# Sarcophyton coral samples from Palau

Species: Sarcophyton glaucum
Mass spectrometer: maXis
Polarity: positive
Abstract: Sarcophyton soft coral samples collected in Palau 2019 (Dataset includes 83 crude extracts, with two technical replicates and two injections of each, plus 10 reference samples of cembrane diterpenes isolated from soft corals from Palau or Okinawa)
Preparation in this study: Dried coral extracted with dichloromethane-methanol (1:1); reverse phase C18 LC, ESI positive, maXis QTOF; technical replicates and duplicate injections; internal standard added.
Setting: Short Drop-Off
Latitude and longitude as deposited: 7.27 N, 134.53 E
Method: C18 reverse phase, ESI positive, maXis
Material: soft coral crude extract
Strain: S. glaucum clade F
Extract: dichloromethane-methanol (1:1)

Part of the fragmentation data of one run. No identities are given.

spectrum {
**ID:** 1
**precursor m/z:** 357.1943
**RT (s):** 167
m/z (Th);Relative intensity
107.0555;0.065
119.0571;0.112
121.0720;0.092
123.0520;0.041
131.0586;0.056
133.0743;0.083
135.0853;0.039
143.0616;0.041
145.0753;0.072
147.0891;0.063
156.0653;0.036
157.0781;0.080
159.0905;0.060
169.0798;0.054
171.0941;0.088
175.0919;0.050
183.0886;0.050
185.1146;0.037
197.1115;0.077
209.1144;0.050
227.0590;0.042
239.1290;0.039
253.1744;0.037
337.1694;0.040
339.1793;0.081
355.1809;0.295
355.2147;0.386
357.1956;1.000
}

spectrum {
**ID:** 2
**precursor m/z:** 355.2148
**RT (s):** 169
m/z (Th);Relative intensity
93.0401;0.053
95.0528;0.060
107.0558;0.104
109.0703;0.070
129.0421;0.093
144.0680;0.059
153.0259;0.070
161.0748;0.068
185.1111;0.097
189.0755;0.059
204.0519;0.071
220.9142;0.053
253.1280;0.066
263.0798;0.055
340.1849;0.060
353.1626;0.112
353.2010;0.324
355.2135;1.000
}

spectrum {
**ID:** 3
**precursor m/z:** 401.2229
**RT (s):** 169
m/z (Th);Relative intensity
105.0384;0.017
107.0186;0.022
137.0329;0.018
145.0758;0.025
148.9847;0.018
151.0863;0.019
157.0780;0.017
183.1012;0.021
203.0529;0.017
227.1629;0.021
247.9156;0.016
285.1028;0.025
339.1506;0.017
339.1848;0.164
340.1829;0.032
341.1990;0.385
342.2059;0.049
343.2094;0.037
357.1592;0.022
399.2147;0.060
401.2229;1.000
}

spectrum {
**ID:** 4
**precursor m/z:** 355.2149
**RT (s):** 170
m/z (Th);Relative intensity
107.0562;0.069
117.0389;0.093
121.0736;0.052
123.0889;0.055
133.0456;0.052
133.0723;0.052
143.0561;0.045
145.0775;0.052
147.0566;0.044
149.0692;0.058
159.0936;0.113
168.0695;0.052
171.0616;0.042
210.0111;0.047
214.1251;0.048
233.1329;0.062
237.0900;0.057
252.8911;0.042
297.1341;0.084
313.2061;0.051
339.1864;0.110
353.1653;0.081
353.1976;0.182
355.2153;1.000
}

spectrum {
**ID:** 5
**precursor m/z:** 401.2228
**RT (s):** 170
m/z (Th);Relative intensity
81.0347;0.016
115.9312;0.028
119.0582;0.016
121.0739;0.013
123.0530;0.021
133.0740;0.039
133.9414;0.020
137.0314;0.015
144.9666;0.013
147.0522;0.013
183.0237;0.016
188.8896;0.015
196.1040;0.013
236.9052;0.012
272.8804;0.014
292.1321;0.013
339.1801;0.081
340.1853;0.015
341.1991;0.387
342.2039;0.048
343.2123;0.040
355.1734;0.013
357.1647;0.020
399.2068;0.050
401.2221;1.000
}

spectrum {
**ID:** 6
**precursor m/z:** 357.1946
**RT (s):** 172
m/z (Th);Relative intensity
81.0345;0.036
91.0215;0.093
93.0396;0.042
95.0540;0.042
105.0407;0.087
117.0416;0.046
119.0574;0.058
121.0743;0.065
123.0567;0.046
131.0563;0.055
133.0741;0.065
145.0767;0.040
149.0360;0.052
157.0796;0.056
159.0939;0.114
169.0778;0.049
171.0964;0.063
173.0728;0.052
197.0840;0.038
197.1105;0.046
198.1173;0.038
211.1272;0.038
225.1095;0.040
299.1913;0.041
339.1817;0.063
355.1788;0.412
355.2146;0.360
357.1946;1.000
}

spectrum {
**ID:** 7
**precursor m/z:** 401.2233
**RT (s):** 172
m/z (Th);Relative intensity
107.0522;0.013
115.9318;0.022
133.9467;0.012
189.0329;0.011
238.9262;0.017
243.1271;0.011
259.1642;0.013
276.9420;0.012
314.2005;0.014
329.1648;0.013
339.1827;0.152
340.1870;0.028
341.1989;0.408
342.2028;0.069
343.1696;0.015
343.2083;0.083
345.1593;0.013
347.1791;0.012
354.9599;0.013
399.1685;0.016
399.2125;0.029
401.2219;1.000
}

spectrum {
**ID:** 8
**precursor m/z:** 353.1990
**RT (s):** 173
m/z (Th);Relative intensity
95.0534;0.146
107.0587;0.146
109.0347;0.242
123.0147;0.157
133.0731;0.195
135.0896;0.164
145.0789;0.253
146.0763;0.151
147.0927;0.262
151.0521;0.149
156.0699;0.168
159.0550;0.253
169.0797;0.149
173.1098;0.284
174.8807;0.173
177.0293;0.168
185.1167;0.224
189.1071;0.153
191.0852;0.195
213.1084;0.173
220.9908;0.146
255.0782;0.215
266.9015;0.173
288.9114;0.184
316.9719;0.155
351.1797;0.193
353.2035;1.000
}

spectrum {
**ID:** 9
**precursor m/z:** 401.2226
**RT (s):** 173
m/z (Th);Relative intensity
91.0229;0.016
115.9311;0.028
155.0597;0.023
179.0144;0.020
185.0217;0.019
230.9458;0.023
254.9204;0.021
264.9247;0.015
339.1820;0.132
340.1862;0.059
341.0725;0.014
341.1980;0.475
342.2020;0.116
343.2103;0.048
345.1934;0.016
399.2066;0.079
401.2241;1.000
}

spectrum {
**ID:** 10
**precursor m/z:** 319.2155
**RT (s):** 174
m/z (Th);Relative intensity
81.0353;0.452
91.0213;0.387
93.0369;0.702
105.0391;0.987
107.0553;0.898
119.0573;0.819
121.0723;0.467
123.0532;0.395
131.0586;0.726
133.0744;0.777
135.0544;0.402
135.0895;0.503
143.0589;0.582
145.0759;0.692
147.0543;0.420
147.0908;0.813
149.0717;0.591
157.0769;0.904
159.0930;1.000
161.0719;0.688
163.0884;0.371
169.0775;0.379
171.0947;0.412
173.1115;0.441
175.0901;0.504
183.0928;0.421
197.1127;0.458
201.1082;0.448
}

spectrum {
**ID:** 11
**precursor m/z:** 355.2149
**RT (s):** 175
m/z (Th);Relative intensity
116.9671;0.050
117.0408;0.061
129.0436;0.062
132.0644;0.054
133.0735;0.105
134.0296;0.049
142.0505;0.056
151.0846;0.048
163.0143;0.061
171.0933;0.081
195.0949;0.064
201.1081;0.066
313.2110;0.048
339.1811;0.090
341.1853;0.049
353.1998;0.194
355.2155;1.000
}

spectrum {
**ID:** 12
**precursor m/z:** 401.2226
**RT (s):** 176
m/z (Th);Relative intensity
109.0703;0.113
115.9300;0.074
173.1090;0.056
187.0529;0.055
248.9807;0.068
250.9254;0.054
254.8792;0.058
311.1242;0.056
312.1287;0.055
331.2075;0.075
339.1848;0.588
340.1887;0.106
341.1967;0.489
342.2028;0.087
343.2141;0.065
358.1974;0.085
361.2249;0.067
373.1596;0.074
391.1740;0.055
399.2081;0.338
401.2234;1.000
}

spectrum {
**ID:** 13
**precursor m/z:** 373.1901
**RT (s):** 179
m/z (Th);Relative intensity
72.0442;0.053
79.0147;0.070
111.0500;0.082
125.0655;0.055
173.0740;0.103
194.9218;0.078
208.9411;0.061
209.1137;0.066
215.0415;0.056
247.9147;0.077
249.9353;0.054
250.9158;0.063
273.1281;0.102
297.1339;0.053
313.1750;0.093
313.9323;0.060
327.1454;0.133
339.1553;0.054
341.1588;0.082
355.1747;0.073
370.3187;0.078
371.1729;0.321
371.2092;0.317
373.1899;1.000
}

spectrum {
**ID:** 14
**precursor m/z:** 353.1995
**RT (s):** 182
m/z (Th);Relative intensity
93.0367;0.168
98.9522;0.130
105.0400;0.229
107.0520;0.125
109.0697;0.124
121.0702;0.118
131.0565;0.124
143.0612;0.249
145.0768;0.137
147.0907;0.113
151.0505;0.124
151.0903;0.104
157.0767;0.152
159.0935;0.268
163.0516;0.161
165.0674;0.187
167.0163;0.107
174.8778;0.130
177.0684;0.115
185.0788;0.124
185.1122;0.117
186.9851;0.124
199.0921;0.130
219.1173;0.128
245.0829;0.146
258.9039;0.109
309.1288;0.133
353.2000;1.000
}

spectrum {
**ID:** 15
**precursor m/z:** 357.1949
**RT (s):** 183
m/z (Th);Relative intensity
91.0196;0.036
93.0376;0.063
95.0538;0.041
105.0393;0.060
107.0561;0.074
121.0717;0.043
129.0444;0.038
133.0739;0.098
143.0591;0.043
145.0742;0.031
159.0938;0.033
171.0936;0.053
173.1103;0.053
183.0947;0.063
188.8959;0.029
189.0823;0.030
197.0778;0.034
197.1108;0.070
211.1296;0.049
225.1429;0.032
239.1323;0.042
253.1796;0.058
283.1872;0.038
339.1871;0.054
341.1957;0.031
355.1798;0.328
355.2133;0.286
357.1948;1.000
}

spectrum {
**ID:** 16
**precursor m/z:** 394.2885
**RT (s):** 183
m/z (Th);Relative intensity
93.0387;0.129
95.0538;0.061
97.0335;0.060
109.0710;0.075
111.0133;0.059
111.0509;0.083
121.0728;0.057
126.0629;0.052
135.0538;0.058
139.0474;0.121
147.0908;0.069
149.0734;0.055
171.0154;0.054
171.0927;0.103
177.0681;0.056
185.0731;0.050
185.1113;0.091
187.0924;0.098
214.9025;0.077
232.9106;0.087
235.2126;0.053
243.1928;0.062
305.0939;0.053
347.1379;0.049
347.1990;0.068
392.2054;0.082
392.2582;0.229
394.2886;1.000
}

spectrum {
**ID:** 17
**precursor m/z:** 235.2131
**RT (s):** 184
m/z (Th);Relative intensity
81.0364;0.048
95.0544;0.051
110.0664;0.069
121.0742;0.047
123.0756;0.040
130.9741;0.058
131.0589;0.042
150.1043;0.045
162.9792;0.039
165.1284;0.040
178.1422;0.056
179.1451;0.038
180.1531;0.077
192.1556;0.054
194.1737;0.051
206.1707;0.041
207.1795;0.161
213.1793;0.044
214.1875;0.389
215.1906;0.050
220.1872;0.119
235.2128;1.000
}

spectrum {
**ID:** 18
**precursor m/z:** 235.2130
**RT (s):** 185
m/z (Th);Relative intensity
81.0351;0.071
84.9255;0.056
95.0517;0.048
96.0497;0.080
130.9795;0.041
152.1193;0.043
166.1373;0.044
178.1360;0.048
180.1533;0.044
186.1526;0.049
192.1525;0.108
193.1637;0.053
200.1716;0.048
201.1776;0.041
206.1718;0.077
207.1811;0.120
214.1878;0.431
218.1721;0.054
220.1886;0.064
232.1884;0.056
235.2126;1.000
}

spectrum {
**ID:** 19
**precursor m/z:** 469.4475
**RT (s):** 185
m/z (Th);Relative intensity
465.4225;0.011
466.4267;0.009
467.4313;0.416
469.4476;1.000
}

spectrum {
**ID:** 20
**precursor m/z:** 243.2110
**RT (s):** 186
m/z (Th);Relative intensity
81.0352;0.221
95.0525;0.277
96.0486;0.404
110.0658;0.234
122.0687;0.201
123.0763;0.210
152.1192;0.304
158.1194;0.365
164.1193;0.200
165.1275;0.248
166.1349;0.210
171.1295;0.189
172.1364;0.236
178.1366;0.279
179.1454;0.257
180.1529;0.219
192.1544;0.463
193.1616;0.175
194.1714;0.166
206.1708;0.581
213.1800;0.605
215.1764;0.189
220.1892;0.413
222.1905;0.177
234.2051;0.751
243.2112;1.000
}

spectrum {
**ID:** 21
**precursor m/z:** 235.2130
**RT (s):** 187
m/z (Th);Relative intensity
81.0361;0.056
95.0540;0.074
121.0702;0.043
130.9742;0.043
136.0872;0.048
158.1184;0.053
162.1061;0.049
165.1256;0.059
166.1354;0.042
180.1533;0.061
192.1559;0.047
193.1613;0.068
194.1685;0.050
206.1741;0.052
207.1796;0.257
208.1860;0.065
213.1790;0.051
214.1876;0.369
218.1710;0.056
220.1868;0.041
235.2127;1.000
}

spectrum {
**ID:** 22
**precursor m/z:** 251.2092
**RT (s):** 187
m/z (Th);Relative intensity
95.0535;0.105
96.0504;0.145
110.0663;0.107
124.0835;0.099
138.0994;0.125
150.0997;0.108
164.1188;0.153
165.1241;0.089
166.1379;0.190
171.1279;0.111
172.1372;0.096
178.1372;0.199
180.1540;0.113
185.1469;0.103
190.1373;0.094
191.1465;0.088
192.1546;0.232
193.1615;0.121
194.1672;0.109
205.1637;0.093
218.1702;0.108
220.1876;0.215
221.1775;0.233
233.1940;0.159
234.2045;1.000
235.2059;0.099
246.2064;0.143
251.2091;0.607
}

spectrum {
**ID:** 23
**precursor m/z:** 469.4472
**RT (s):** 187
m/z (Th);Relative intensity
465.4090;0.015
467.4313;0.706
469.4474;1.000
}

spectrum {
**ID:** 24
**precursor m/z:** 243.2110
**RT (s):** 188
m/z (Th);Relative intensity
81.0346;0.210
95.0530;0.307
96.0488;0.253
124.0833;0.179
138.1012;0.193
150.1031;0.210
152.1199;0.181
158.1194;0.295
164.1200;0.188
166.1367;0.284
171.1292;0.211
172.1376;0.266
178.1386;0.277
179.1449;0.254
180.1543;0.288
185.1453;0.217
192.1547;0.356
193.1599;0.187
194.1697;0.253
206.1716;0.397
208.1853;0.196
213.1793;0.533
215.1774;0.220
218.1753;0.180
220.1873;0.408
222.1891;0.187
234.2048;0.587
243.2104;1.000
}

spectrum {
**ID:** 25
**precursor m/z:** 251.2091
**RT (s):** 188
m/z (Th);Relative intensity
96.0479;0.091
122.0691;0.096
123.0767;0.101
124.0854;0.103
136.0853;0.097
138.1010;0.115
150.1029;0.127
152.1175;0.112
164.1189;0.098
166.1353;0.108
178.1380;0.231
180.1525;0.116
192.1555;0.165
193.1595;0.106
204.1552;0.141
205.1599;0.105
206.1706;0.150
218.1722;0.109
220.1885;0.250
221.1792;0.127
230.1771;0.101
232.1900;0.109
233.1943;0.103
234.2050;1.000
242.2032;0.121
244.1907;0.102
246.2082;0.104
251.2089;0.514
}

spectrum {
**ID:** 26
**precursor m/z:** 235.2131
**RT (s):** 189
m/z (Th);Relative intensity
81.0361;0.051
95.0529;0.058
109.0695;0.075
133.0739;0.071
135.0909;0.055
138.1000;0.047
152.1184;0.077
158.1194;0.071
164.1211;0.061
165.1281;0.038
177.1207;0.038
178.1391;0.059
180.1516;0.049
193.1609;0.039
194.1699;0.065
204.1571;0.055
206.1719;0.114
207.1794;0.147
208.1884;0.043
213.1822;0.038
214.1875;0.378
218.1716;0.073
220.1892;0.077
235.2129;1.000
}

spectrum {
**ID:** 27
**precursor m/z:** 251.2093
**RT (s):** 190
m/z (Th);Relative intensity
82.0307;0.149
95.0532;0.126
96.0496;0.125
110.0669;0.135
122.0683;0.178
136.0857;0.176
138.1005;0.115
150.1020;0.144
157.1113;0.139
164.1194;0.218
178.1378;0.213
190.1386;0.117
192.1546;0.263
193.1610;0.202
204.1554;0.199
206.1716;0.177
207.1624;0.111
218.1726;0.148
220.1875;0.252
221.1779;0.150
232.1894;0.184
233.1959;0.122
234.2051;1.000
235.2067;0.123
242.2031;0.172
244.1897;0.107
246.2058;0.128
251.2101;0.573
}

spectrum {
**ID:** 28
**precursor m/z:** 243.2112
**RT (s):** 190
m/z (Th);Relative intensity
95.0542;0.173
96.0491;0.165
110.0666;0.176
122.0685;0.148
138.1014;0.179
152.1204;0.162
158.1197;0.235
164.1216;0.213
165.1276;0.195
171.1296;0.167
172.1389;0.141
178.1380;0.332
179.1436;0.184
180.1528;0.206
185.1458;0.148
190.1406;0.187
192.1546;0.260
193.1632;0.176
194.1704;0.323
200.1705;0.145
206.1717;0.450
213.1797;0.400
215.1779;0.188
218.1726;0.138
220.1887;0.454
222.1867;0.277
234.2047;0.669
243.2109;1.000
}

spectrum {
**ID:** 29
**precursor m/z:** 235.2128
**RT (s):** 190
m/z (Th);Relative intensity
93.0377;0.032
95.0534;0.043
96.0487;0.054
124.0843;0.030
138.1015;0.036
152.1190;0.028
158.1198;0.086
166.1374;0.040
178.1366;0.041
180.1539;0.053
192.1545;0.036
193.1610;0.051
194.1711;0.040
200.1707;0.036
206.1729;0.049
207.1795;0.210
208.1877;0.053
214.1880;0.520
220.1889;0.051
235.2130;1.000
}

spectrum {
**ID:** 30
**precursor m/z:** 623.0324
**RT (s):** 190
m/z (Th);Relative intensity
289.9289;0.062
331.9440;0.070
351.9505;0.057
353.9460;0.035
393.9630;0.154
413.9710;0.122
415.9651;0.107
455.9826;0.132
457.9825;0.058
475.9911;0.151
477.9862;0.293
540.0045;0.783
541.0049;0.102
558.0154;0.250
623.0317;1.000
}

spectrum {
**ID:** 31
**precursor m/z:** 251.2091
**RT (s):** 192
m/z (Th);Relative intensity
81.0352;0.120
96.0492;0.121
122.0672;0.153
136.0877;0.128
138.1016;0.139
150.1030;0.103
157.1110;0.136
158.1195;0.114
164.1194;0.185
176.1225;0.111
178.1373;0.200
179.1463;0.108
190.1378;0.098
192.1539;0.279
193.1602;0.138
206.1712;0.171
207.1630;0.100
214.1689;0.108
218.1717;0.120
220.1881;0.270
221.1789;0.206
232.1885;0.105
233.1949;0.104
234.2051;1.000
235.2065;0.109
242.2005;0.121
246.2057;0.159
251.2085;0.456
}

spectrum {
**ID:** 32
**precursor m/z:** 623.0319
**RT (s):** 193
m/z (Th);Relative intensity
289.9313;0.042
331.9437;0.075
351.9511;0.059
393.9622;0.130
413.9692;0.092
415.9669;0.091
455.9831;0.126
457.9772;0.053
475.9896;0.154
477.9843;0.277
540.0035;0.766
541.0058;0.104
558.0142;0.260
623.0315;1.000
}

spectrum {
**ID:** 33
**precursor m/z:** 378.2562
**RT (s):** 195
m/z (Th);Relative intensity
97.0690;0.059
135.0535;0.172
139.0858;0.068
149.0721;0.138
151.0506;0.442
151.0866;0.056
163.0521;0.781
164.0561;0.079
165.0677;1.000
166.0708;0.098
175.0550;0.069
177.0691;0.425
189.0702;0.208
191.0862;0.260
203.0870;0.643
204.0916;0.083
205.1026;0.250
217.1051;0.096
245.1363;0.056
255.1594;0.102
273.1372;0.057
273.1719;0.310
283.1555;0.318
284.1583;0.078
301.1675;0.456
302.1703;0.080
333.1949;0.801
334.1979;0.166
}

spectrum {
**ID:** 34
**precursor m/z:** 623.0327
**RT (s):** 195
m/z (Th);Relative intensity
289.9298;0.054
331.9430;0.091
351.9500;0.057
393.9642;0.146
413.9701;0.104
415.9681;0.090
455.9828;0.151
457.9817;0.047
475.9890;0.164
477.9856;0.272
540.0038;0.750
541.0084;0.088
558.0168;0.218
623.0320;1.000
}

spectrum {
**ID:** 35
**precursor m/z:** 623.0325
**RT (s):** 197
m/z (Th);Relative intensity
269.9230;0.036
289.9314;0.044
329.9483;0.037
331.9435;0.080
351.9528;0.052
393.9637;0.168
413.9726;0.086
415.9655;0.113
455.9818;0.140
457.9820;0.045
475.9899;0.143
477.9852;0.267
478.9834;0.037
540.0037;0.772
541.0082;0.085
558.0155;0.239
623.0326;1.000
}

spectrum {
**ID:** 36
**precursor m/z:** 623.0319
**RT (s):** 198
m/z (Th);Relative intensity
289.9310;0.063
331.9439;0.070
351.9527;0.065
373.9577;0.039
393.9641;0.183
413.9709;0.093
415.9669;0.097
455.9828;0.134
457.9797;0.046
475.9893;0.154
477.9854;0.282
540.0035;0.756
541.0063;0.092
558.0152;0.276
623.0315;1.000
}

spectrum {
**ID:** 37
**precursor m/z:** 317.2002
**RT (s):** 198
m/z (Th);Relative intensity
81.0352;0.367
91.0209;0.403
93.0366;0.425
105.0385;0.753
107.0539;0.591
109.0355;0.353
119.0565;0.735
121.0736;0.352
123.0517;0.366
131.0584;0.463
133.0739;1.000
135.0530;0.419
143.0585;0.723
145.0749;0.869
147.0554;0.396
147.0904;0.497
149.0722;0.569
157.0778;0.611
159.0927;0.854
161.0732;0.710
161.1091;0.392
171.0960;0.597
173.1109;0.486
175.0891;0.481
183.0969;0.396
199.1292;0.476
201.1066;0.341
211.1311;0.369
}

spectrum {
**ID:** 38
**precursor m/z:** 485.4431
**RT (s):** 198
m/z (Th);Relative intensity
109.0372;0.007
192.1530;0.007
207.1806;0.007
232.1906;0.008
261.2250;0.008
272.2208;0.009
273.2215;0.016
289.2544;0.007
303.2609;0.009
315.2733;0.008
329.2854;0.010
343.3064;0.010
357.3269;0.010
358.3260;0.007
371.3344;0.007
425.3876;0.013
427.4022;0.013
439.4065;0.008
440.4039;0.007
453.4208;0.012
465.4166;0.019
466.4147;0.009
467.4312;0.201
468.4362;0.084
469.4395;0.026
483.4337;0.012
483.4786;0.007
485.4429;1.000
}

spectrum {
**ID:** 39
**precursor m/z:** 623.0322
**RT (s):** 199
m/z (Th);Relative intensity
287.9359;0.043
289.9317;0.052
290.9134;0.041
291.9266;0.038
329.9476;0.040
331.9435;0.114
333.9401;0.035
351.9511;0.080
373.9548;0.041
393.9635;0.229
395.9602;0.035
413.9708;0.122
415.9655;0.120
455.9832;0.155
457.9794;0.057
475.9904;0.192
477.9857;0.358
478.9867;0.040
540.0038;0.894
541.0063;0.094
558.0159;0.295
623.0313;1.000
}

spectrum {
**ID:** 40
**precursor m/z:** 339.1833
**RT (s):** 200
m/z (Th);Relative intensity
91.0198;0.050
95.0535;0.050
105.0380;0.069
107.0549;0.044
109.0705;0.046
119.0567;0.119
121.0698;0.045
133.0735;0.041
135.0502;0.043
135.0884;0.050
143.0596;0.060
145.0757;0.044
158.0775;0.042
159.0898;0.065
170.0833;0.038
171.0930;0.052
173.1101;0.069
175.0915;0.064
175.1255;0.055
177.1012;0.037
185.0256;0.045
191.1215;0.042
211.0662;0.038
219.0498;0.045
255.0746;0.040
283.1983;0.040
337.1694;0.059
339.1826;1.000
}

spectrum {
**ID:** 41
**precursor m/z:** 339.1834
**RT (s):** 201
m/z (Th);Relative intensity
83.0509;0.062
84.9261;0.081
97.0321;0.086
107.0540;0.061
109.0362;0.093
119.0574;0.238
121.0733;0.071
123.0528;0.078
123.0884;0.057
125.0677;0.057
131.0596;0.065
133.0734;0.091
135.0901;0.105
143.0610;0.132
144.9682;0.062
145.0753;0.114
147.0563;0.092
148.0651;0.058
151.0504;0.066
157.0764;0.201
161.0710;0.062
162.8954;0.064
171.0978;0.052
172.0993;0.054
173.1101;0.095
175.0537;0.073
177.0692;0.082
339.1822;1.000
}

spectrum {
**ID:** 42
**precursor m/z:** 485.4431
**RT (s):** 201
m/z (Th);Relative intensity
164.1253;0.010
183.0279;0.006
188.1307;0.007
220.1908;0.013
273.2245;0.008
287.2341;0.010
301.2578;0.009
314.2697;0.007
315.2693;0.007
317.2822;0.006
332.3029;0.006
341.2906;0.006
343.2996;0.013
357.3194;0.013
375.3749;0.007
391.1732;0.006
399.3724;0.010
411.3691;0.007
425.3849;0.008
440.4167;0.010
453.4129;0.013
465.4094;0.019
466.4133;0.012
467.4334;0.195
468.4341;0.099
469.4389;0.022
483.4302;0.024
485.4430;1.000
}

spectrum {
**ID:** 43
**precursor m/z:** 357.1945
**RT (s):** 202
m/z (Th);Relative intensity
105.0390;0.033
107.0553;0.025
109.0704;0.026
119.0562;0.036
121.0719;0.024
131.0592;0.055
133.0744;0.040
143.0621;0.026
145.0734;0.031
147.0534;0.032
157.0767;0.054
159.0925;0.060
169.0821;0.024
171.0940;0.022
173.0729;0.026
173.1100;0.036
181.0795;0.025
184.1047;0.021
185.1104;0.021
197.1117;0.029
225.1466;0.032
253.1762;0.029
297.1326;0.032
339.1795;0.035
341.1643;0.023
355.1782;0.187
355.2152;0.123
357.1950;1.000
}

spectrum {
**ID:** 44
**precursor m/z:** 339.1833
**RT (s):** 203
m/z (Th);Relative intensity
81.0342;0.108
91.0218;0.123
93.0376;0.083
105.0404;0.145
107.0543;0.157
119.0566;0.067
121.0724;0.172
123.0517;0.070
131.0621;0.138
132.0621;0.076
133.0723;0.082
135.0917;0.097
137.0704;0.074
137.1069;0.074
139.0840;0.071
145.0734;0.080
149.0709;0.073
149.1063;0.223
159.0937;0.134
161.1072;0.068
163.1244;0.073
191.1223;0.069
193.0775;0.068
197.1151;0.089
244.9104;0.082
251.1059;0.102
337.1817;0.121
339.1825;1.000
}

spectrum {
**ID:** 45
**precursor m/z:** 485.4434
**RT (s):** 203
m/z (Th);Relative intensity
175.1302;0.010
232.1860;0.010
244.1901;0.009
246.2014;0.011
260.2226;0.020
261.1321;0.009
261.2193;0.011
273.1025;0.009
277.1729;0.010
286.2468;0.009
331.3009;0.010
355.2239;0.010
357.3170;0.010
387.1693;0.010
397.3542;0.015
439.4036;0.021
453.4179;0.012
465.4160;0.023
466.4124;0.010
467.4338;0.207
468.4337;0.078
469.4443;0.028
470.4575;0.012
472.3893;0.010
483.1191;0.009
483.4304;0.028
483.4640;0.026
485.4422;1.000
}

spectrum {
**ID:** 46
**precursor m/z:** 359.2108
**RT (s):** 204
m/z (Th);Relative intensity
91.0188;0.038
95.0511;0.041
105.0394;0.043
107.0561;0.061
119.0577;0.043
131.0600;0.039
133.0743;0.040
135.0919;0.040
143.0595;0.064
144.0663;0.052
145.0753;0.053
147.0915;0.061
149.0701;0.041
155.0620;0.041
157.0779;0.094
159.0931;0.108
169.0753;0.071
173.1093;0.051
183.0972;0.039
197.1124;0.057
198.1137;0.051
199.1297;0.047
241.1400;0.042
285.1375;0.039
327.1820;0.053
328.1836;0.038
357.1949;1.000
359.2096;0.500
}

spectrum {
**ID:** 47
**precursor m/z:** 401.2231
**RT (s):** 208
m/z (Th);Relative intensity
84.9244;0.024
91.0204;0.024
105.0373;0.027
119.0566;0.030
125.0248;0.021
135.0906;0.021
145.0771;0.028
153.0654;0.021
157.0758;0.021
187.1284;0.041
211.0442;0.021
235.2151;0.038
239.1704;0.024
243.2117;0.036
339.1803;0.143
340.1879;0.048
341.2003;0.681
342.2031;0.142
343.2140;0.225
344.2180;0.021
357.1620;0.038
357.1959;0.028
358.1929;0.022
359.2244;0.023
385.1582;0.020
385.2223;0.021
399.2094;0.167
401.2231;1.000
}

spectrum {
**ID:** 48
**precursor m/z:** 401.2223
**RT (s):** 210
m/z (Th);Relative intensity
105.0390;0.056
109.0357;0.038
110.0335;0.025
119.0558;0.031
121.0753;0.032
143.0613;0.026
164.9987;0.025
175.1266;0.033
195.0474;0.029
197.1074;0.030
217.1378;0.026
235.2055;0.047
236.2218;0.031
243.2101;0.044
247.1610;0.026
252.7197;0.032
339.1838;0.359
340.1801;0.029
341.1990;0.723
342.2015;0.091
343.2120;0.268
344.2206;0.027
345.2291;0.029
355.1434;0.033
361.1741;0.028
375.1754;0.025
399.2095;0.293
401.2216;1.000
}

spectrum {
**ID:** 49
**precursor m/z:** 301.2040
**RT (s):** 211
m/z (Th);Relative intensity
79.0196;0.313
93.0367;0.441
95.0184;0.265
95.0539;0.292
105.0388;0.758
107.0554;1.000
109.0703;0.284
119.0569;0.605
121.0731;0.463
131.0577;0.488
133.0743;0.766
135.0907;0.394
143.0597;0.320
145.0756;0.820
147.0925;0.571
149.0714;0.374
157.0778;0.651
159.0923;0.701
161.0722;0.365
161.1084;0.391
163.0877;0.364
169.0785;0.354
171.0948;0.563
173.1098;0.439
175.0903;0.327
183.0949;0.529
185.1112;0.457
211.1300;0.501
}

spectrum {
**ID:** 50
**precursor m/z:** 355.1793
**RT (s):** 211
m/z (Th);Relative intensity
93.0387;0.025
105.0411;0.042
109.0368;0.025
119.0565;0.039
121.0328;0.022
123.0525;0.036
131.0591;0.022
133.0741;0.040
149.0748;0.031
169.0773;0.040
171.0948;0.035
173.1102;0.023
181.0851;0.027
190.9920;0.023
197.0858;0.022
197.1141;0.038
198.9309;0.032
209.1128;0.024
223.9438;0.026
234.1217;0.025
239.1194;0.022
241.1060;0.025
325.1635;0.027
337.1505;0.026
339.1878;0.047
353.1603;0.048
353.1956;0.104
355.1784;1.000
}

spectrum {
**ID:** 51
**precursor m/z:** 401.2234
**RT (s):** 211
m/z (Th);Relative intensity
84.9252;0.031
93.0372;0.054
105.0404;0.042
107.0570;0.031
109.0383;0.035
116.0394;0.033
135.0884;0.045
145.0727;0.032
157.0752;0.053
159.0930;0.055
173.0298;0.032
187.0888;0.031
193.1022;0.038
209.1012;0.035
235.2154;0.055
321.1639;0.033
339.1819;0.292
340.1896;0.133
341.1995;0.521
342.2017;0.123
343.2166;0.211
345.1576;0.042
355.1814;0.033
357.1661;0.036
373.1660;0.042
399.1700;0.046
399.2095;0.233
401.2238;1.000
}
